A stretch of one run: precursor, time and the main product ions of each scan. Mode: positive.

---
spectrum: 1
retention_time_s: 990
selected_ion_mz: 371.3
m_z: [111.0, 129.0, 138.8, 147.0, 159.8, 187.1, 196.9, 197.8, 220.3, 239.4, 240.8, 241.3, 253.1, 254.3, 258.9, 260.8, 264.9, 271.0, 273.1, 277.1, 285.3, 289.7, 307.0, 311.1, 312.8, 317.3, 318.3, 322.1, 329.7, 331.5, 335.2, 336.0, 338.9, 353.3, 361.8, 371.1]
height: [35, 452, 38, 558, 107, 105, 65, 109, 51, 79, 288, 85, 53, 182, 999, 41, 44, 55, 63, 40, 127, 42, 59, 638, 189, 44, 72, 167, 70, 66, 302, 80, 49, 544, 44, 591]

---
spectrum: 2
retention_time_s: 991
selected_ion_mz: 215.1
m_z: [68.9, 76.9, 83.0, 95.0, 96.9, 101.0, 108.9, 110.8, 116.8, 129.0, 130.8, 135.2, 145.3, 147.0, 149.1, 154.6, 155.1, 157.2, 158.8, 161.0, 163.2, 169.1, 170.2, 172.0, 173.1, 173.9, 179.1, 180.0, 183.2, 187.1, 194.1, 197.1, 198.0, 200.0, 202.8, 215.0]
height: [91, 12, 32, 26, 17, 177, 16, 999, 15, 913, 25, 38, 15, 66, 15, 20, 70, 19, 26, 51, 12, 55, 24, 11, 39, 294, 161, 11, 30, 47, 67, 600, 117, 13, 12, 188]

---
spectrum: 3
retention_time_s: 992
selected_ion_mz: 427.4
m_z: [128.9, 141.1, 147.0, 167.1, 175.1, 179.2, 204.3, 215.2, 239.3, 252.9, 268.4, 269.1, 275.7, 283.2, 287.1, 297.5, 300.7, 310.8, 314.9, 325.2, 329.0, 339.1, 345.3, 346.2, 347.2, 348.9, 353.1, 373.1, 381.1, 382.9, 386.1, 388.2, 391.4, 399.3, 407.1, 410.3]
height: [307, 34, 60, 15, 15, 54, 16, 20, 45, 27, 119, 999, 23, 19, 449, 15, 18, 22, 19, 25, 16, 30, 26, 19, 45, 21, 56, 15, 92, 40, 96, 31, 19, 19, 35, 42]

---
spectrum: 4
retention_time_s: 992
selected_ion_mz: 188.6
m_z: [64.9, 88.0, 90.1, 94.9, 105.1, 107.0, 110.9, 111.9, 114.0, 116.1, 117.0, 119.1, 128.0, 129.1, 133.2, 137.5, 141.9, 143.0, 145.0, 146.0, 147.1, 148.0, 152.0, 156.1, 157.0, 159.2, 160.0, 161.1, 167.2, 167.9, 170.0, 171.0, 172.3, 172.9, 174.1, 176.7]
height: [21, 19, 34, 21, 31, 18, 62, 28, 23, 74, 29, 22, 30, 26, 28, 17, 22, 102, 75, 83, 109, 240, 67, 130, 19, 22, 71, 189, 31, 518, 332, 999, 54, 50, 47, 26]

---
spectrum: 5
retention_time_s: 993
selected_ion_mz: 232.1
m_z: [85.9, 89.0, 106.9, 130.1, 132.0, 137.1, 140.9, 170.2, 174.2, 176.1, 186.1, 188.1, 190.1, 190.9, 196.1, 204.1, 211.1, 214.0, 215.0, 219.9, 232.2]
height: [16, 42, 276, 10, 18, 20, 25, 39, 105, 22, 23, 13, 64, 114, 19, 16, 76, 33, 999, 45, 21]

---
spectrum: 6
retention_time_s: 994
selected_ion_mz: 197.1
m_z: [96.9, 107.0, 119.1, 133.0, 135.0, 137.2, 141.0, 151.0, 154.9, 155.9, 161.0, 166.6, 169.2, 176.7, 179.1, 179.9, 185.1, 197.0]
height: [13, 31, 21, 27, 519, 27, 25, 31, 39, 46, 156, 15, 15, 28, 999, 14, 19, 33]

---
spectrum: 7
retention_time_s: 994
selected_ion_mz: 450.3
m_z: [187.1, 222.8, 245.0, 319.3, 322.2, 342.4, 369.3, 379.4, 387.4, 389.2, 402.9, 403.8, 406.2, 412.4, 415.2, 415.8, 417.4, 425.5, 432.2, 432.9, 438.1, 439.2, 440.8, 441.6]
height: [31, 13, 34, 42, 17, 32, 65, 21, 32, 52, 10, 29, 46, 29, 999, 10, 67, 34, 343, 604, 54, 153, 34, 77]

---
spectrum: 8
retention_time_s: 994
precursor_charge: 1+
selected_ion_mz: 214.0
m_z: [80.9, 84.9, 88.0, 95.1, 102.2, 107.1, 116.1, 119.0, 120.0, 121.1, 131.1, 132.9, 138.2, 154.2, 155.2, 157.9, 161.1, 163.2, 164.2, 166.6, 167.9, 170.5, 171.2, 172.9, 175.9, 178.1, 179.1, 182.1, 185.1, 193.2, 195.3, 196.1, 197.2, 198.2, 200.3, 214.1]
height: [124, 95, 468, 116, 52, 46, 52, 119, 49, 42, 75, 107, 48, 189, 66, 237, 113, 208, 46, 54, 322, 88, 42, 999, 111, 98, 231, 277, 47, 54, 281, 781, 246, 97, 145, 465]

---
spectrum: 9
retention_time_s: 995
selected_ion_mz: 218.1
m_z: [81.0, 83.0, 91.0, 100.0, 105.0, 114.0, 119.1, 122.0, 126.0, 127.9, 129.0, 130.9, 139.9, 143.0, 145.0, 157.0, 159.1, 162.0, 169.0, 172.2, 173.9, 176.0, 176.9, 182.6, 187.0, 190.1, 197.1, 199.9, 200.9, 209.5, 218.1]
height: [19, 26, 196, 41, 130, 235, 22, 22, 444, 10, 21, 20, 69, 450, 481, 10, 230, 23, 583, 21, 14, 244, 95, 13, 999, 11, 84, 27, 23, 12, 366]

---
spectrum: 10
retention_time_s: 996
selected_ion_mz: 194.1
m_z: [58.0, 91.1, 99.9, 123.0, 124.1, 132.1, 134.2, 135.0, 148.1, 151.8, 152.9, 159.1, 161.9, 164.3, 166.0, 173.2, 176.0, 177.0, 181.5, 194.2]
height: [63, 12, 35, 12, 17, 13, 11, 292, 28, 101, 999, 26, 51, 14, 70, 15, 64, 34, 11, 117]

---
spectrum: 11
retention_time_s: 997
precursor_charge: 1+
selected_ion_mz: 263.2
m_z: [95.0, 105.0, 107.1, 109.0, 119.1, 121.0, 133.1, 135.1, 137.0, 143.1, 145.0, 146.9, 157.1, 159.1, 161.0, 163.0, 170.1, 171.0, 173.1, 175.1, 177.1, 179.0, 185.1, 187.1, 189.1, 199.0, 201.1, 203.1, 207.0, 209.1, 212.2, 217.0, 218.1, 221.0, 227.1, 245.1]
height: [49, 106, 49, 47, 154, 61, 157, 94, 40, 106, 129, 573, 243, 527, 470, 202, 62, 55, 155, 274, 51, 70, 735, 117, 688, 166, 55, 999, 682, 57, 42, 180, 324, 92, 304, 872]

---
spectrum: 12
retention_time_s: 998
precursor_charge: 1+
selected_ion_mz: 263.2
m_z: [108.9, 133.2, 136.2, 146.0, 146.9, 148.0, 157.3, 158.1, 159.0, 160.0, 161.1, 162.1, 164.1, 171.2, 174.1, 175.1, 176.1, 185.2, 186.1, 187.1, 188.2, 189.0, 190.1, 200.3, 202.2, 203.5, 204.2, 207.0, 208.2, 210.1, 218.2, 219.2, 222.1, 223.1, 228.2, 246.2]
height: [115, 125, 109, 182, 156, 402, 97, 279, 267, 545, 104, 352, 95, 216, 308, 78, 348, 135, 880, 79, 99, 254, 486, 254, 103, 146, 939, 201, 999, 165, 281, 225, 104, 147, 454, 800]

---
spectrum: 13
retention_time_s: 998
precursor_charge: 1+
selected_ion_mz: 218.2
m_z: [80.9, 90.9, 92.0, 100.0, 105.0, 106.0, 114.1, 114.9, 117.1, 125.9, 127.2, 135.0, 140.1, 141.1, 143.1, 144.0, 145.1, 146.0, 149.1, 159.1, 160.0, 169.1, 170.0, 172.8, 176.1, 177.1, 178.0, 187.0, 188.0, 191.1, 198.0, 198.5, 201.1, 202.2, 203.1, 218.1]
height: [44, 139, 80, 42, 132, 125, 146, 57, 48, 305, 120, 135, 79, 52, 132, 313, 184, 432, 46, 217, 182, 80, 408, 58, 128, 356, 72, 327, 999, 116, 51, 39, 321, 56, 461, 120]

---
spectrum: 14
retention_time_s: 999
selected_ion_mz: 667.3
m_z: [342.3, 373.3, 409.4, 429.0, 452.4, 468.4, 487.4, 505.3, 549.5, 613.3, 620.0, 649.0, 649.6, 650.2]
height: [181, 513, 88, 298, 103, 89, 43, 184, 586, 91, 175, 281, 480, 999]

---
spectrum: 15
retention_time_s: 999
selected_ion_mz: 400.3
m_z: [129.0, 133.1, 153.6, 160.1, 170.8, 184.9, 185.5, 216.4, 217.2, 235.3, 239.2, 249.3, 279.1, 295.2, 297.1, 315.2, 319.3, 322.5, 323.9, 325.6, 326.3, 329.2, 330.2, 337.0, 346.9, 347.4, 350.5, 355.2, 364.5, 365.1, 372.6, 382.1, 383.1, 384.0, 384.8, 391.3]
height: [69, 84, 116, 66, 111, 350, 63, 96, 82, 72, 73, 71, 71, 131, 999, 856, 321, 73, 143, 87, 76, 260, 62, 84, 369, 202, 145, 160, 91, 326, 115, 652, 258, 94, 121, 406]

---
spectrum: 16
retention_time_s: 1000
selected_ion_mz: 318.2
m_z: [114.0, 121.1, 149.0, 151.0, 161.2, 166.1, 177.1, 185.9, 189.1, 190.9, 195.1, 203.1, 204.3, 205.0, 207.3, 215.1, 217.2, 236.2, 239.7, 244.2, 250.1, 257.2, 258.1, 259.2, 261.0, 262.1, 267.0, 273.1, 276.1, 277.1, 283.0, 286.0, 290.3, 300.1, 301.2, 318.1]
height: [59, 24, 16, 19, 51, 21, 152, 42, 42, 70, 12, 198, 13, 147, 16, 65, 101, 38, 33, 21, 21, 25, 31, 125, 20, 202, 22, 105, 70, 61, 27, 23, 68, 999, 146, 44]

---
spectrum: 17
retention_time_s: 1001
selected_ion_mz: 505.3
m_z: [221.0, 242.9, 247.9, 259.3, 316.7, 320.5, 337.2, 349.2, 357.0, 371.4, 373.3, 381.3, 386.0, 387.3, 389.7, 406.0, 431.0, 446.8, 447.4, 451.9, 459.2, 460.3, 477.2, 487.1, 488.1, 505.4]
height: [23, 23, 66, 18, 24, 26, 58, 42, 132, 69, 39, 68, 9, 92, 78, 44, 77, 84, 130, 27, 105, 39, 19, 107, 95, 999]

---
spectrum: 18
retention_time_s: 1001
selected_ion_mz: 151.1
m_z: [68.9, 81.1, 88.9, 94.9, 105.0, 107.0, 109.0, 110.0, 123.0, 127.9, 129.9, 130.4, 133.0, 134.1, 138.5, 139.1, 151.1]
height: [35, 38, 999, 70, 14, 75, 110, 624, 682, 33, 283, 193, 723, 65, 123, 41, 380]

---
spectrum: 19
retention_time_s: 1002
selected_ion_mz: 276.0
m_z: [83.0, 88.9, 117.4, 118.9, 123.0, 133.1, 137.2, 140.0, 143.0, 145.3, 147.8, 154.0, 175.1, 187.2, 190.2, 194.0, 197.1, 200.1, 213.1, 215.0, 216.1, 222.0, 230.4, 231.1, 232.2, 233.2, 233.9, 235.0, 239.4, 240.0, 243.4, 247.7, 257.2, 258.1, 258.9, 276.4]
height: [22, 19, 86, 47, 52, 50, 113, 20, 25, 34, 37, 20, 43, 24, 28, 53, 182, 29, 234, 184, 51, 24, 33, 158, 24, 46, 42, 999, 25, 26, 22, 71, 64, 364, 23, 359]

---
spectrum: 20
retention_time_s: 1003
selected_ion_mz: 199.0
m_z: [67.0, 68.9, 70.9, 72.0, 78.9, 80.9, 82.9, 85.1, 86.0, 93.0, 95.1, 96.0, 97.0, 98.1, 99.9, 106.9, 107.9, 109.1, 110.0, 111.0, 113.9, 121.0, 122.0, 122.9, 124.0, 125.0, 128.0, 135.1, 139.1, 141.9, 156.3, 157.9, 163.1, 180.1, 181.1, 199.2]
height: [140, 387, 107, 204, 128, 414, 537, 51, 119, 221, 286, 144, 624, 63, 256, 368, 74, 77, 66, 378, 311, 394, 58, 77, 76, 196, 216, 105, 115, 91, 118, 817, 129, 117, 258, 999]

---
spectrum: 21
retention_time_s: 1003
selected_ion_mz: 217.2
m_z: [70.7, 81.0, 85.8, 110.9, 123.2, 127.1, 129.0, 130.0, 131.1, 139.4, 140.8, 142.7, 144.8, 147.0, 154.8, 157.1, 157.9, 161.1, 170.1, 170.9, 171.9, 173.3, 174.9, 175.8, 181.2, 184.4, 186.8, 189.1, 190.1, 193.0, 196.0, 199.0, 200.0, 203.0, 208.3, 217.0]
height: [16, 128, 32, 16, 37, 189, 38, 17, 26, 45, 20, 52, 47, 34, 86, 69, 19, 86, 31, 142, 28, 190, 309, 549, 136, 22, 25, 330, 35, 52, 36, 835, 18, 15, 58, 999]

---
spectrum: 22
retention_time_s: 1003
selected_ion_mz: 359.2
m_z: [161.2, 173.1, 177.1, 178.9, 187.3, 191.3, 196.9, 206.9, 209.1, 217.3, 231.0, 235.1, 239.0, 245.0, 255.2, 278.2, 292.9, 295.3, 296.2, 300.2, 301.1, 305.4, 307.2, 313.3, 315.2, 317.0, 318.2, 318.8, 320.7, 322.9, 327.0, 331.2, 333.1, 341.2, 342.2, 359.1]
height: [94, 82, 42, 35, 46, 57, 57, 70, 41, 61, 63, 564, 39, 60, 51, 129, 39, 64, 84, 41, 75, 79, 38, 170, 192, 67, 44, 58, 82, 455, 71, 77, 43, 999, 101, 65]

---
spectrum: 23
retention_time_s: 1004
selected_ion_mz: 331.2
m_z: [94.8, 123.1, 128.0, 151.1, 176.0, 177.2, 179.0, 187.2, 188.8, 190.8, 197.2, 207.3, 208.9, 210.9, 213.0, 217.1, 221.2, 235.5, 241.5, 253.2, 261.1, 267.2, 270.6, 271.2, 273.4, 277.5, 285.3, 286.0, 289.0, 289.9, 291.3, 295.2, 299.3, 312.4, 313.1, 331.2]
height: [38, 39, 25, 710, 18, 64, 15, 68, 22, 22, 15, 16, 72, 34, 20, 95, 25, 22, 33, 40, 40, 69, 26, 999, 19, 40, 38, 35, 25, 44, 47, 149, 23, 59, 961, 148]

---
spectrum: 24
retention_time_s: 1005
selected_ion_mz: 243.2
m_z: [80.8, 111.1, 114.7, 127.1, 130.1, 137.1, 143.0, 144.0, 168.2, 169.1, 183.4, 191.2, 197.1, 198.2, 201.1, 202.1, 207.3, 211.1, 214.1, 220.1, 222.0, 225.0, 225.9, 228.1, 231.2, 234.0, 243.0]
height: [21, 31, 24, 16, 18, 48, 17, 13, 52, 29, 34, 21, 52, 325, 33, 60, 15, 41, 26, 22, 42, 999, 24, 51, 13, 14, 142]

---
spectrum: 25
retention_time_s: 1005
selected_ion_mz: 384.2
m_z: [127.0, 152.2, 191.0, 197.0, 199.2, 205.0, 232.3, 233.1, 235.1, 241.3, 245.0, 249.1, 267.4, 278.8, 285.1, 290.8, 295.1, 302.8, 304.7, 306.9, 313.1, 316.6, 320.7, 323.3, 328.5, 331.2, 338.1, 339.1, 341.2, 343.1, 348.2, 349.1, 357.5, 365.4, 366.8, 370.1]
height: [81, 46, 80, 137, 24, 104, 98, 124, 90, 70, 62, 150, 119, 159, 449, 71, 40, 23, 49, 17, 320, 42, 213, 19, 105, 981, 206, 236, 121, 78, 47, 482, 46, 50, 999, 44]

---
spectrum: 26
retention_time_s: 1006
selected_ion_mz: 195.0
m_z: [58.0, 89.0, 107.0, 124.3, 125.1, 133.0, 134.2, 134.9, 136.0, 136.9, 138.1, 148.9, 151.0, 152.9, 153.8, 159.2, 163.1, 166.1, 167.2, 174.1, 175.9, 177.1, 182.8, 195.2]
height: [50, 119, 33, 10, 21, 197, 12, 305, 23, 18, 41, 25, 31, 68, 999, 24, 59, 26, 19, 27, 13, 270, 13, 59]

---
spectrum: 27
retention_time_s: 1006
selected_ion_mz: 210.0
m_z: [82.9, 100.2, 102.9, 107.0, 111.1, 112.8, 122.0, 125.1, 127.0, 136.0, 137.0, 150.2, 151.2, 153.0, 154.1, 155.0, 163.3, 164.0, 167.0, 168.2, 168.8, 173.9, 175.0, 177.1, 180.4, 181.1, 182.2, 186.0, 189.2, 191.1, 191.9, 193.2, 194.1, 195.1, 200.5, 210.2]
height: [18, 50, 30, 27, 50, 119, 50, 64, 999, 27, 38, 149, 149, 33, 218, 70, 199, 77, 90, 198, 659, 201, 24, 40, 155, 51, 67, 30, 71, 146, 484, 28, 240, 56, 16, 508]

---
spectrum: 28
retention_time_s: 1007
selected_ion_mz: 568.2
m_z: [289.1, 313.4, 324.4, 356.0, 367.0, 371.3, 387.3, 389.4, 390.3, 396.2, 425.2, 436.2, 468.3, 472.2, 494.2, 506.3, 522.2, 525.0, 526.5, 530.4, 531.7, 533.1, 537.2, 539.5, 544.9, 549.7, 550.5, 558.8]
height: [59, 131, 75, 28, 17, 99, 34, 14, 177, 118, 50, 85, 37, 118, 10, 86, 19, 177, 64, 319, 89, 999, 70, 48, 45, 195, 306, 663]

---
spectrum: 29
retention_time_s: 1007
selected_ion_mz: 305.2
m_z: [109.2, 111.1, 136.9, 151.1, 169.1, 185.1, 188.9, 195.0, 203.2, 209.4, 211.2, 214.0, 221.1, 223.2, 227.1, 229.2, 232.2, 241.1, 245.2, 247.2, 248.2, 256.2, 260.0, 261.2, 262.1, 263.0, 263.9, 269.2, 277.1, 284.3, 286.0, 286.5, 287.2, 288.1, 289.2, 297.3]
height: [44, 37, 101, 250, 47, 48, 57, 30, 42, 29, 24, 60, 62, 39, 37, 21, 30, 77, 146, 95, 42, 31, 54, 31, 44, 43, 94, 140, 44, 56, 51, 25, 999, 20, 44, 46]

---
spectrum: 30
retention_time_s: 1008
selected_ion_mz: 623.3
m_z: [221.1, 309.9, 419.2, 437.1, 483.0, 485.5, 487.1, 504.7, 507.5, 523.4, 524.3, 563.0, 577.0, 587.3, 605.4]
height: [49, 68, 433, 453, 439, 448, 203, 141, 281, 279, 202, 351, 516, 999, 258]

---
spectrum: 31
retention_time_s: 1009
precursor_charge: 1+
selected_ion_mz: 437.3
m_z: [139.2, 148.9, 210.0, 211.1, 215.2, 226.9, 229.3, 238.9, 243.4, 254.0, 266.9, 306.3, 319.6, 323.2, 327.2, 333.0, 345.4, 355.1, 357.3, 361.0, 375.4, 376.9, 391.1, 391.9, 396.0, 403.4, 405.4, 407.4, 418.6, 419.1, 420.2, 428.7]
height: [46, 18, 40, 55, 32, 54, 40, 40, 36, 66, 31, 60, 10, 84, 46, 33, 165, 135, 35, 22, 38, 66, 358, 999, 16, 82, 47, 124, 61, 150, 43, 67]

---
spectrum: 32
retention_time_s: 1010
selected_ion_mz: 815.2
m_z: [663.6, 755.4, 778.5, 788.4, 796.7, 797.5, 815.2]
height: [373, 76, 55, 634, 283, 48, 999]

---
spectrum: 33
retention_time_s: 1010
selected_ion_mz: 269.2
m_z: [107.0, 126.8, 135.1, 137.2, 141.0, 143.1, 149.1, 155.1, 165.0, 169.2, 173.2, 175.2, 177.0, 183.3, 187.2, 191.1, 195.1, 205.2, 212.1, 213.1, 215.2, 219.2, 223.1, 226.9, 227.9, 233.3, 240.8, 248.5, 250.6, 251.2, 252.2, 269.1]
height: [21, 25, 10, 12, 32, 10, 37, 265, 51, 10, 16, 16, 29, 16, 27, 16, 34, 66, 59, 42, 31, 31, 81, 13, 24, 67, 23, 23, 47, 999, 42, 78]

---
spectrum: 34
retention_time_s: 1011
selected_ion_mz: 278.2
m_z: [80.9, 86.0, 91.1, 93.1, 107.1, 110.2, 121.1, 123.0, 131.1, 133.2, 135.2, 144.9, 149.1, 152.0, 159.2, 173.2, 174.1, 191.1, 194.1, 200.9, 205.3, 215.1, 219.3, 223.2, 232.1, 233.2, 234.3, 235.8, 237.0, 243.2, 247.3, 248.2, 250.3, 260.2, 261.3, 278.4]
height: [61, 135, 49, 45, 47, 58, 123, 126, 172, 70, 96, 84, 87, 69, 51, 93, 51, 136, 50, 275, 65, 46, 999, 102, 97, 162, 54, 81, 190, 192, 62, 885, 196, 693, 305, 109]

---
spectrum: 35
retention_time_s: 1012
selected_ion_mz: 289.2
m_z: [109.0, 129.1, 144.7, 145.2, 147.2, 150.9, 161.0, 169.0, 187.0, 189.1, 191.1, 202.3, 202.9, 206.0, 207.2, 210.9, 221.2, 226.0, 229.1, 231.2, 233.2, 235.3, 243.4, 244.1, 245.1, 247.7, 253.1, 257.3, 261.1, 262.1, 265.7, 268.2, 271.1, 272.0, 274.0, 289.1]
height: [374, 107, 205, 76, 78, 167, 107, 169, 75, 315, 60, 54, 128, 98, 148, 118, 87, 310, 591, 416, 262, 54, 66, 138, 126, 664, 305, 92, 211, 935, 131, 132, 999, 327, 90, 819]

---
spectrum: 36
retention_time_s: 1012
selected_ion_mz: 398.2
m_z: [155.1, 173.2, 189.0, 196.0, 200.5, 206.2, 207.0, 211.1, 219.3, 220.1, 240.1, 253.1, 270.0, 274.4, 280.0, 296.1, 321.1, 334.2, 335.3, 342.5, 346.9, 353.1, 356.2, 356.9, 363.1, 368.7, 374.9, 379.7, 380.3, 380.9]
height: [68, 66, 88, 156, 42, 24, 196, 19, 120, 13, 51, 32, 65, 88, 14, 96, 999, 46, 474, 79, 111, 241, 111, 10, 172, 37, 31, 30, 528, 107]

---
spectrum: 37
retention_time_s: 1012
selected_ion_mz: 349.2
m_z: [130.9, 149.1, 159.0, 167.1, 171.1, 174.9, 199.3, 201.1, 203.3, 205.1, 210.8, 223.2, 228.1, 231.2, 239.4, 245.2, 246.4, 249.4, 251.0, 264.1, 267.2, 270.2, 273.2, 277.2, 281.1, 285.0, 289.2, 295.1, 303.2, 307.2, 307.7, 313.2, 321.3, 331.1, 340.6, 349.1]
height: [117, 84, 79, 65, 34, 62, 34, 89, 63, 50, 55, 73, 101, 49, 33, 36, 54, 37, 65, 117, 36, 36, 34, 66, 41, 40, 63, 81, 96, 48, 66, 312, 32, 999, 182, 251]

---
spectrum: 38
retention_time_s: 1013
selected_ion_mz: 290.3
m_z: [98.0, 105.0, 149.2, 161.0, 163.0, 164.8, 176.1, 190.1, 192.1, 194.1, 201.0, 202.0, 205.1, 217.3, 219.1, 222.3, 228.2, 229.0, 231.1, 232.4, 234.2, 235.8, 244.1, 245.1, 245.9, 247.8, 248.9, 249.4, 255.3, 261.7, 263.1, 272.1, 273.2, 278.2, 282.4, 290.2]
height: [999, 19, 24, 18, 55, 15, 74, 115, 71, 20, 146, 25, 150, 93, 47, 36, 57, 41, 142, 90, 91, 79, 120, 114, 145, 99, 205, 44, 56, 86, 67, 418, 246, 18, 121, 504]

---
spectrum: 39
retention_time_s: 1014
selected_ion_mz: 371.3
m_z: [111.0, 129.1, 147.0, 217.2, 220.3, 233.2, 241.0, 243.1, 258.9, 260.2, 261.3, 268.9, 283.4, 290.2, 295.0, 297.1, 303.0, 307.2, 311.3, 313.1, 317.1, 318.3, 322.0, 324.7, 325.3, 326.1, 327.1, 329.4, 334.9, 336.1, 342.9, 343.4, 348.6, 353.2, 354.1, 361.7]
height: [149, 344, 571, 102, 230, 135, 377, 81, 999, 69, 92, 66, 68, 171, 77, 121, 193, 100, 175, 66, 103, 121, 100, 154, 316, 179, 92, 167, 220, 112, 95, 70, 75, 677, 617, 149]

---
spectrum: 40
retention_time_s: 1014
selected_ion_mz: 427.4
m_z: [129.1, 151.3, 188.2, 215.0, 218.2, 219.2, 251.4, 259.2, 261.2, 267.1, 268.3, 269.0, 271.4, 278.8, 281.6, 283.0, 287.2, 291.2, 299.0, 301.3, 315.2, 344.3, 348.4, 349.1, 363.7, 368.2, 381.0, 383.3, 391.0, 400.4, 408.7, 409.4, 418.2]
height: [371, 58, 16, 16, 16, 19, 22, 25, 11, 13, 72, 999, 12, 41, 68, 56, 526, 15, 11, 127, 18, 64, 34, 13, 17, 19, 48, 53, 33, 18, 75, 158, 13]

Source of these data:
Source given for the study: sea water
Instrument: TSQ Vantage (Thermo Scientific)
Sample: material: surface seawater; method: reverse phase LC, TSQ Vantage SRM, ESI; setting: coastal bay, surface water
Data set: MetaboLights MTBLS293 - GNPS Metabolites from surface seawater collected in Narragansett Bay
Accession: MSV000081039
